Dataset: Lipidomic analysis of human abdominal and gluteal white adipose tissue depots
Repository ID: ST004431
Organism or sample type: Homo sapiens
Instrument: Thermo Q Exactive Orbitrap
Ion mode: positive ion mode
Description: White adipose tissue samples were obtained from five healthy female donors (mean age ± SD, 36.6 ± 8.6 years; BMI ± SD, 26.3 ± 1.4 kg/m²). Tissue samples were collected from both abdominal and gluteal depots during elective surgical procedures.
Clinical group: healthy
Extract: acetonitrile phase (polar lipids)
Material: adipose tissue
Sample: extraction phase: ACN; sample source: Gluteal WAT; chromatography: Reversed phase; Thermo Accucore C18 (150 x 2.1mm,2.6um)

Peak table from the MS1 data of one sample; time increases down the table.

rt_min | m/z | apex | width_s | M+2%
6.36 | 684.5637 | 3.8e5 | 45 | -
6.36 | 437.4366 | 5.7e4 | 24 | -
6.40 | 731.3895 | 2.9e5 | 48 | 37
6.40 | 747.3638 | 9.7e4 | 34 | -
6.40 | 804.5033 | 7.5e4 | 50 | -
6.40 | 580.4177 | 4.7e4 | 19 | -
6.45 | 822.4837 | 4.6e5 | 11 | -
6.45 | 438.3473 | 4.2e5 | 13 | -
6.45 | 801.5539 | 3.9e5 | 11 | -
6.45 | 640.5371 | 3.5e5 | 42 | -
6.45 | 744.4449 | 3.3e5 | 37 | -
6.45 | 749.4002 | 2.0e5 | 21 | -
6.45 | 726.4342 | 1.1e5 | 53 | -
6.45 | 546.4377 | 5.2e4 | 27 | -
6.49 | 409.3113 | 4.7e5 | 8 | -
6.49 | 741.4942 | 4.3e5 | 19 | -
6.49 | 716.4024 | 4.2e5 | 16 | -
6.49 | 711.4470 | 2.9e5 | 13 | -
6.49 | 694.4198 | 1.5e5 | 16 | -
6.49 | 732.3763 | 1.2e5 | 11 | -
6.49 | 772.4769 | 9.7e4 | 24 | -
6.49 | 743.5026 | 7.1e4 | 32 | -
6.49 | 661.4669 | 6.0e4 | 13 | -
6.49 | 390.3227 | 5.0e4 | 32 | -
6.49 | 376.2706 | 4.5e4 | 19 | -
6.54 | 639.3658 | 4.8e5 | 11 | -
6.54 | 696.4357 | 4.8e5 | 16 | -
6.54 | 695.4275 | 3.8e5 | 11 | -
6.54 | 319.2273 | 1.7e5 | 11 | -
6.54 | 324.3269 | 1.4e5 | 58 | -
6.54 | 386.4002 | 1.2e5 | 40 | -
6.54 | 312.2537 | 7.0e4 | 215 | -
6.54 | 427.2661 | 6.4e4 | 53 | -
6.54 | 656.5107 | 6.3e4 | 13 | -
6.54 | 293.1746 | 5.8e4 | 94 | -
6.54 | 561.1113 | 4.7e4 | 115 | -
6.54 | 358.1514 | 4.7e4 | 56 | -
6.58 | 596.5111 | 3.6e5 | 43 | -
6.58 | 774.5667 | 2.5e5 | 35 | -
6.58 | 800.5816 | 1.3e5 | 70 | -
6.58 | 260.1579 | 6.0e4 | 94 | -
6.58 | 557.3469 | 5.9e4 | 19 | -
6.58 | 483.8437 | 5.3e4 | 67 | -
6.63 | 773.5502 | 1.6e5 | 64 | -
6.63 | 798.5661 | 1.2e5 | 46 | -
6.63 | 368.2206 | 5.4e4 | 21 | -
6.67 | 427.3583 | 2.1e5 | 11 | -
6.67 | 396.9079 | 4.9e4 | 126 | -
6.67 | 557.4451 | 4.7e4 | 19 | -
6.67 | 417.3474 | 4.5e4 | 16 | -
6.71 | 552.4849 | 3.3e5 | 43 | -
6.71 | 512.3854 | 1.4e5 | 13 | -
6.71 | 499.3055 | 8.5e4 | 53 | -
6.71 | 495.8911 | 8.4e4 | 64 | -
6.71 | 818.5922 | 7.0e4 | 21 | -
6.71 | 464.8959 | 6.7e4 | 225 | -
6.71 | 482.8567 | 5.0e4 | 64 | -
6.71 | 268.1996 | 4.7e4 | 38 | -
6.76 | 447.3842 | 1.9e5 | 11 | -
6.76 | 471.2886 | 1.5e5 | 43 | -
6.76 | 518.4064 | 9.1e4 | 105 | -
6.76 | 801.5859 | 6.1e4 | 56 | -
6.76 | 370.2958 | 5.2e4 | 70 | -
6.76 | 614.8202 | 4.5e4 | 16 | -
6.81 | 919.5467 | 5.5e5 | 11 | -
6.81 | 897.5648 | 4.1e5 | 11 | -
6.81 | 409.3113 | 3.6e5 | 14 | -
6.81 | 568.4290 | 1.7e5 | 8 | -
6.81 | 411.1730 | 6.8e4 | 136 | -
6.81 | 488.3596 | 5.9e4 | 62 | -
6.81 | 641.3977 | 5.0e4 | 19 | -
6.81 | 556.4226 | 4.5e4 | 21 | -
6.85 | 478.3906 | 4.5e5 | 56 | -
6.85 | 510.3290 | 2.0e5 | 38 | -
6.85 | 579.4275 | 5.9e4 | 115 | -
6.85 | 269.1755 | 4.4e4 | 64 | -
6.89 | 565.4059 | 4.0e5 | 13 | -
6.89 | 508.4588 | 3.2e5 | 43 | -
6.89 | 572.8480 | 9.7e4 | 278 | -
6.89 | 399.3480 | 5.9e4 | 46 | -
6.89 | 511.3237 | 5.3e4 | 16 | -
6.89 | 472.2922 | 5.3e4 | 13 | -
6.89 | 385.1550 | 5.3e4 | 14 | -
6.89 | 601.4423 | 4.6e4 | 19 | -
6.89 | 480.8418 | 4.3e4 | 54 | -
6.94 | 360.3246 | 5.5e5 | 11 | -
6.94 | 322.1864 | 6.3e4 | 209 | -
6.94 | 270.3163 | 5.6e4 | 70 | -
6.94 | 274.2747 | 5.4e4 | 134 | -
6.94 | 411.1201 | 5.0e4 | 131 | -
6.94 | 439.8729 | 4.9e4 | 89 | -
6.94 | 353.2693 | 4.8e4 | 40 | -
6.99 | 502.4116 | 1.9e5 | 38 | -
6.99 | 456.3575 | 9.0e4 | 16 | -
6.99 | 442.1261 | 4.3e4 | 43 | -
6.99 | 304.8963 | 4.1e4 | 11 | -
7.03 | 327.2537 | 4.6e5 | 40 | -
7.03 | 464.4323 | 2.7e5 | 43 | -
7.03 | 447.9052 | 2.6e5 | 291 | -
7.03 | 488.8738 | 2.1e5 | 278 | -
